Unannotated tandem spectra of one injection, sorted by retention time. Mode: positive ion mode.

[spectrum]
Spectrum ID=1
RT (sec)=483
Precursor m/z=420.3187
peak_mz  Relative %
86.1006  1
88.1138  3
118.9209  2
125.0031  1
136.9310  1
149.0251  5
150.0284  1
162.9452  11
184.0696  3
222.0096  2
222.0208  2
264.2583  1
264.2689  4
264.2919  1
267.1102  2
284.9681  2
288.2026  3
297.0099  3
312.9937  2
313.0080  3
325.0279  1
325.0504  5
355.0879  6
385.3331  2
403.1422  3
403.3527  3
411.3118  18
420.3186  100

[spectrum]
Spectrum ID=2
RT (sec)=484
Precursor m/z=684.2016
peak_mz  Relative %
73.0477  1
147.0650  2
207.0314  4
221.0837  7
223.0605  1
266.9984  3
281.0503  4
295.1030  2
324.9853  1
341.0177  23
355.0692  16
400.9841  3
415.0360  1
429.0875  35
445.1229  1
475.0037  1
489.0521  1
651.1418  1
684.2002  100

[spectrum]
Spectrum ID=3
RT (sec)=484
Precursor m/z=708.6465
peak_mz  Relative %
88.0743  3
88.1131  56
89.1205  1
133.0854  2
317.2079  1
495.2684  2
551.3220  14
551.3563  3
579.3361  1
593.4893  1
603.5721  3
603.5918  3
607.3916  16
621.5920  5
621.6201  2
655.5580  7
663.4513  33
667.2315  4
673.5573  2
691.4387  3
691.4682  3
708.6486  100

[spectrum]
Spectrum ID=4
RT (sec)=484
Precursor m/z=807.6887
peak_mz  Relative %
184.0719  4
594.6120  1
624.6241  6
748.5447  1
748.6168  18
764.5836  1
790.6285  1
791.6210  1
801.6760  1
802.6738  1
807.6881  100

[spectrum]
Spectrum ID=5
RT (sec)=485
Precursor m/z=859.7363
peak_mz  Relative %
184.0725  18
469.3204  1
640.5941  4
758.5789  2
764.5939  6
799.0939  1
800.5217  3
801.6796  100
823.6637  5
859.7320  30

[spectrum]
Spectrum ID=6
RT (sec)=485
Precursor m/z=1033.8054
peak_mz  Relative %
413.2661  28
642.5905  1
643.5267  100
1033.7972  42

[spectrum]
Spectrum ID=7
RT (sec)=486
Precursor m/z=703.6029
peak_mz  Relative %
59.0620  19
147.0724  5
161.1346  11
175.1496  6
184.0712  100
303.2206  10
313.1598  10
317.2081  10
319.2210  8
335.2211  64
367.3589  8
369.3471  72
381.2865  6
645.5490  22
701.3193  6

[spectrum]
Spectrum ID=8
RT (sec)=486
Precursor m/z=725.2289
peak_mz  Relative %
59.0625  14
88.1102  2
335.1130  5
335.1289  19
413.2645  22
469.3084  4
643.5138  4
643.5294  13
643.5408  13
665.4702  2
666.4918  9
725.2269  100

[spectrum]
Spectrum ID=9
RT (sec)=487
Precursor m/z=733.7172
peak_mz  Relative %
88.1124  24
133.0861  1
177.1169  1
184.0724  5
262.2460  1
262.2619  1
313.2702  6
314.2774  4
343.1891  1
420.3222  3
421.3272  4
430.3810  1
547.3107  1
548.3255  2
548.3464  5
592.5588  3
592.5828  1
610.5789  1
616.6071  2
628.5936  21
646.5900  1
646.6058  4
673.5199  1
716.5040  2
733.7132  100

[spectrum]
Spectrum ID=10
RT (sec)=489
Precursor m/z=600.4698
peak_mz  Relative %
89.0616  2
133.0847  3
177.1102  3
183.1747  1
221.1378  1
299.2560  2
309.1900  1
313.2700  2
327.1986  1
327.2956  3
341.2924  1
369.3403  1
371.2167  1
383.3145  6
411.3419  1
415.2510  24
439.3625  1
439.3811  2
565.5162  20
582.5197  1
583.4025  2
583.4431  5
583.5403  1
600.4655  100

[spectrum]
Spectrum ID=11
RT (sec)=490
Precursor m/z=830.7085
peak_mz  Relative %
164.0063  3
184.0723  38
185.0747  6
186.0746  3
282.2829  2
300.2877  2
491.2383  5
632.6250  12
647.4832  5
647.5321  2
650.6396  48
654.6102  5
668.6504  100
689.5721  7
707.5920  3
764.5822  6
771.4732  8
771.4993  4
771.5297  3
778.6074  12
787.5597  24
790.6153  3
812.6914  30
820.6480  3
823.6625  44
824.6659  6
824.6963  4
825.6716  7

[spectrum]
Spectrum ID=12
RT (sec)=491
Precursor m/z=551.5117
peak_mz  Relative %
107.0491  12
108.0526  6
109.0522  4
149.0579  19
150.0623  16
151.0650  10
163.1168  4
164.1129  3
167.0654  3
167.0755  3
168.0719  7
169.0757  5
170.0795  3
221.1859  4
298.3485  4
420.3608  9
421.3580  33
422.3620  48
469.3304  4
476.4092  4
476.4331  2
477.4176  29
477.4991  4
478.4215  72
491.2615  5
534.4825  16
534.5132  7
551.5131  100

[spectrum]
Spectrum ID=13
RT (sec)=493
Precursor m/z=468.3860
peak_mz  Relative %
89.0619  7
133.0845  9
177.1105  6
221.1422  2
239.1470  1
239.1601  1
283.1746  56
451.3568  20
468.3894  100

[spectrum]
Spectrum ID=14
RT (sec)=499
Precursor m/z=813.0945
peak_mz  Relative %
184.0739  2
252.2675  3
264.2679  34
282.2782  3
368.3872  2
602.6157  1
614.6190  13
616.6325  2
632.6305  48
633.6296  2
650.6448  7
794.6838  100
795.6814  4

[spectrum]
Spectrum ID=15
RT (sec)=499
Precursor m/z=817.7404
peak_mz  Relative %
124.9992  3
184.0724  100
185.0757  38
186.0766  15
799.6945  10
815.0931  4

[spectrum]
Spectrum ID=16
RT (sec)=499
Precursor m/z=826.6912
peak_mz  Relative %
184.0727  22
436.3435  2
646.6526  2
654.6155  11
664.6512  1
767.5804  1
767.6066  1
778.6062  25
797.1519  1
808.7054  1
815.6975  100
816.7007  3

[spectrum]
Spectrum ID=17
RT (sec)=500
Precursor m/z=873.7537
peak_mz  Relative %
184.0720  14
786.5966  5
797.6899  1
815.6979  100
873.7504  22

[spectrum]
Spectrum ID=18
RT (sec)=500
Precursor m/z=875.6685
peak_mz  Relative %
184.0723  9
185.0746  2
529.8428  2
548.4758  1
556.3466  2
576.5128  1
577.5182  1
578.5178  1
602.5152  1
654.6181  2
713.6754  1
778.6066  5
788.6121  7
788.6432  1
816.1128  1
816.1384  2
816.6088  2
816.6959  9
817.7046  59
834.6870  1
835.6682  1
837.6801  17
838.6891  1
844.6586  2
845.6633  13
854.6161  1
872.9067  2
875.6719  100

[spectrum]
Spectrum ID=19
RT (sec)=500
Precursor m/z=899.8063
peak_mz  Relative %
88.1128  5
184.0702  4
264.2683  2
614.6219  2
632.6317  13
650.6502  2
779.6050  2
780.5970  7
780.6224  3
794.6876  34
811.5978  2
812.5689  2
812.6119  24
812.6967  18
816.6722  4
837.6771  5
838.6633  2
839.6849  56
840.5432  2
840.5942  13
841.6825  3
841.7178  12
841.7463  3
847.6518  2
869.6658  2
881.6045  3
882.6855  3
899.7929  100

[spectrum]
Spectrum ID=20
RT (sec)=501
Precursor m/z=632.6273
peak_mz  Relative %
100.1139  1
102.1311  1
252.2661  3
264.2673  29
265.2698  3
266.2730  1
282.2794  3
283.2806  1
368.3815  1
427.3298  1
430.3712  1
446.3624  1
469.3526  1
501.4622  1
531.4670  1
602.6242  1
614.6200  7
615.4124  1
632.6276  100

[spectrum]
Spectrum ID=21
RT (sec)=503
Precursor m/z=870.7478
peak_mz  Relative %
59.0636  3
184.0724  15
264.2711  2
614.6288  2
632.6230  4
655.6143  2
778.6068  3
782.5632  3
783.5731  17
785.5751  3
794.6870  14
810.5918  2
810.6285  3
810.6613  2
811.5938  5
812.6110  44
812.6849  2
824.6678  2
837.6779  11
837.7314  1
838.6587  2
838.6827  6
839.1557  1
839.6157  2
839.6613  3
840.6058  1
853.6651  3
870.7472  100

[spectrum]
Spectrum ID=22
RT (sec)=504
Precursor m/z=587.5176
peak_mz  Relative %
59.0629  100
88.1148  17
196.1425  7
197.0790  9
197.1608  5
264.2632  51
265.2576  8
265.2746  37
269.2111  11
313.2692  16
353.2232  6
369.3578  3
413.2604  7
414.2868  3
527.2113  4
527.2446  12
552.4811  8
552.4979  29
552.5261  12
570.4146  37

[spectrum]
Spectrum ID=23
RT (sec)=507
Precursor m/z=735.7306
peak_mz  Relative %
88.1132  29
264.2673  3
282.2776  1
612.6100  1
630.6161  18
648.6267  8
735.7321  100

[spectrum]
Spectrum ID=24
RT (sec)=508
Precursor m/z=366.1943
peak_mz  Relative %
84.0811  2
88.1136  48
102.1377  1
201.0452  14
204.0600  2
212.1428  3
217.0866  2
223.1063  6
279.0917  100
282.1764  2
283.1647  1
283.1837  1
331.1940  2
331.2620  1
349.2244  3
349.2932  2
349.3102  2
366.1971  22

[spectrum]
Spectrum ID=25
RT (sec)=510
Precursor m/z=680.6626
peak_mz  Relative %
59.0636  2
369.3511  4
383.3196  2
439.1871  2
439.2098  1
495.2670  17
512.2325  2
551.3267  15
607.3900  31
662.6487  4
663.3954  1
663.4526  100
663.5372  1
680.6573  39

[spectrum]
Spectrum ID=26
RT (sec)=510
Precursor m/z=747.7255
peak_mz  Relative %
88.1158  3
184.0740  3
243.2119  3
262.2560  7
264.2668  5
273.2539  2
282.2878  3
339.3029  2
343.2290  2
344.2323  3
349.2376  3
369.3523  28
370.3556  31
403.2473  2
429.3799  2
445.3810  2
459.2896  2
612.6083  8
630.6168  100
646.5645  3
648.6233  30
687.5233  2
687.5538  2
687.5877  2
694.5608  4
712.5688  5
730.5844  2
747.7343  30

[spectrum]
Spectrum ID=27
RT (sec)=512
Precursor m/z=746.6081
peak_mz  Relative %
88.1121  3
147.1139  1
161.1305  1
184.0715  4
243.2150  1
255.1413  1
325.2188  1
369.3527  18
432.3458  7
668.5463  1
668.5645  1
686.5499  1
711.5309  2
744.2101  1
744.2505  1
746.6022  100

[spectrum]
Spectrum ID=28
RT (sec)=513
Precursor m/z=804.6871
peak_mz  Relative %
100.1132  3
184.0720  5
185.0739  1
186.0838  1
301.1406  2
357.1776  2
376.1838  1
413.2659  60
414.2690  63
490.3005  1
531.4015  1
575.4983  1
599.4970  1
621.4781  4
621.4995  2
670.5933  1
703.5810  1
744.6003  2
745.4761  7
801.9830  2
804.6777  100

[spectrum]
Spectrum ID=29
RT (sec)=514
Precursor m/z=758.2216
peak_mz  Relative %
147.0648  2
184.0732  1
207.0315  2
221.0840  4
266.9977  1
281.0506  18
295.1026  1
326.9651  1
341.0168  9
355.0697  6
369.1223  1
415.0362  6
429.0880  10
503.1066  14
741.1899  1
758.2198  100

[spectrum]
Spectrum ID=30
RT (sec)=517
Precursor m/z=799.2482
peak_mz  Relative %
59.0628  8
149.0219  9
150.0256  2
167.0319  4
168.0430  1
184.0720  7
185.0686  1
261.1465  1
279.1575  2
280.1628  1
391.2820  30
392.2849  28
431.1772  1
659.6152  2
739.2339  1
739.2514  1
739.3896  1
739.5139  1
739.5565  1
739.5829  1
746.5549  1
750.4755  1
758.5287  1
760.5908  3
767.5583  1
782.4717  2
782.5605  4
799.2448  100

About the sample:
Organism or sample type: Rattus norvegicus
Treatment: 8 weeks exercise training
Strain: low responder to training (LRT)
Sex: Female
Material: plasma
Method: RP LC-QTOF
Time: 106 week of age
Dataset: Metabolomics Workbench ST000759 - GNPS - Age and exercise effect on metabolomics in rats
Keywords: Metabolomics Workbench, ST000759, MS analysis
